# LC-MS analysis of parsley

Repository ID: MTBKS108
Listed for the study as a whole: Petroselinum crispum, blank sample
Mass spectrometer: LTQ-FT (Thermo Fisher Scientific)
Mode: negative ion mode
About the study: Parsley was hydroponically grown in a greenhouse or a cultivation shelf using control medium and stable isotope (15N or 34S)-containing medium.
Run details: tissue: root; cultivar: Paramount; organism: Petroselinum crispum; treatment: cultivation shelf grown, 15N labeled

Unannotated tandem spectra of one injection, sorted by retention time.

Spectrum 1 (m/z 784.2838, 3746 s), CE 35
#m/z (Th)	Intensity
766.4094	98
765.4519	13
750.3251	23
740.5839	9
732.3911	13
654.3774	20
525.2191	8
508.3102	100
507.1931	9
490.1974	62
489.4297	16
474.2469	8
464.2653	12
456.2521	13
446.3607	11
420.1264	12
386.2216	11
378.1716	9

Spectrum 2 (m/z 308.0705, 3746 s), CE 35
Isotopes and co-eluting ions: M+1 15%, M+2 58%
#m/z (Th)	Intensity
290.1294	62
274.0876	100
256.1224	95
212.1983	5
179.9688	7
178.0951	4
160.9495	7
159.9662	3
143.9968	8
128.9433	4

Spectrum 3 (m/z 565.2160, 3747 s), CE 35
#m/z (Th)	Intensity
547.4992	33
537.1229	12
531.6653	37
522.0601	50
521.3641	21
520.7307	8
487.5091	100
433.1014	25
425.2547	30
419.3876	17
415.3325	22
389.7198	30
311.0725	17
309.1801	50
271.3372	80

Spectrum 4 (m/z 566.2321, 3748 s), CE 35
#m/z (Th)	Intensity
551.5846	69
550.5709	62
502.1585	100
444.5247	36
399.8304	42
308.1484	84
294.1093	24
270.0848	56

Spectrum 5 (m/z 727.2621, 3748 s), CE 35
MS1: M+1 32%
#m/z (Th)	Intensity
709.3524	17
708.4722	4
683.4066	33
682.3207	5
665.5358	5
451.2625	15
433.1967	4
407.1904	100
406.3297	24
389.2138	18
373.2643	11
363.2911	13
355.3002	8
329.3341	5
309.1601	4
263.0594	4
233.1201	6

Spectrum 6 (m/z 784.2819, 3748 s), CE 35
#m/z (Th)	Intensity
766.3622	100
750.3611	14
740.2679	18
732.4442	28
722.3901	10
654.4028	16
542.2275	9
508.1920	89
507.2792	17
490.2754	50
489.2825	11
474.3593	9
464.2885	10
456.2648	19
446.1844	17
420.3633	19
378.0303	14
256.0531	12

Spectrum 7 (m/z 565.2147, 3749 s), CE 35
#m/z (Th)	Intensity
550.8582	16
521.4083	41
519.1514	85
513.4288	100
504.9767	39
487.5330	27
464.3497	27
431.3669	20
394.4516	22
373.6937	43
369.3950	58
312.0984	23
289.1185	28
269.0121	82
215.7576	22
199.1526	32

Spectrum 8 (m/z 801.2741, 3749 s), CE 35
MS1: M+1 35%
#m/z (Th)	Intensity
783.3983	100
782.4440	23
767.1874	21
765.7458	7
739.4932	10
671.2011	19
637.4241	6
509.2717	52
508.4489	24
491.1165	33
475.2887	8
473.3955	7
457.2934	8
447.2278	6
421.1247	9
413.2751	10
387.2142	11
257.1152	8

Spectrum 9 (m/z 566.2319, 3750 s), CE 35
#m/z (Th)	Intensity
535.2348	24
522.7271	10
503.5133	22
456.4294	28
433.4511	100
432.4902	55
415.6833	15
411.4439	25
401.8476	18
376.7967	77
375.3602	43
325.1149	38
308.2292	50

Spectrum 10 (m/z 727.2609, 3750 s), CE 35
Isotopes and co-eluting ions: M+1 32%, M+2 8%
#m/z (Th)	Intensity
709.2651	9
708.3160	6
683.4100	24
682.5581	10
451.2195	16
450.2650	6
407.2804	100
406.2365	21
389.2493	11
373.1603	14
363.2833	9
355.1894	5
329.2869	5
259.1263	3
243.1219	3

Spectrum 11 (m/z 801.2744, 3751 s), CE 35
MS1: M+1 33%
#m/z (Th)	Intensity
783.2758	100
782.3082	40
767.4460	23
749.3775	13
712.7432	7
671.4047	26
637.4375	7
582.7781	7
509.2340	62
508.1973	14
491.2474	32
475.3965	9
473.0914	7
457.2755	14
447.2943	10
421.2921	11
378.6643	7
257.0896	8

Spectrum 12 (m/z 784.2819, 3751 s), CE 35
#m/z (Th)	Intensity
766.3995	100
765.2139	18
750.5533	14
740.3325	35
732.3597	24
654.4167	8
566.2366	6
542.1620	5
508.2816	81
490.3203	38
446.3260	15
430.2515	6
420.1570	13
386.3641	11
344.1888	8
326.1664	7
309.3351	7
275.1948	7
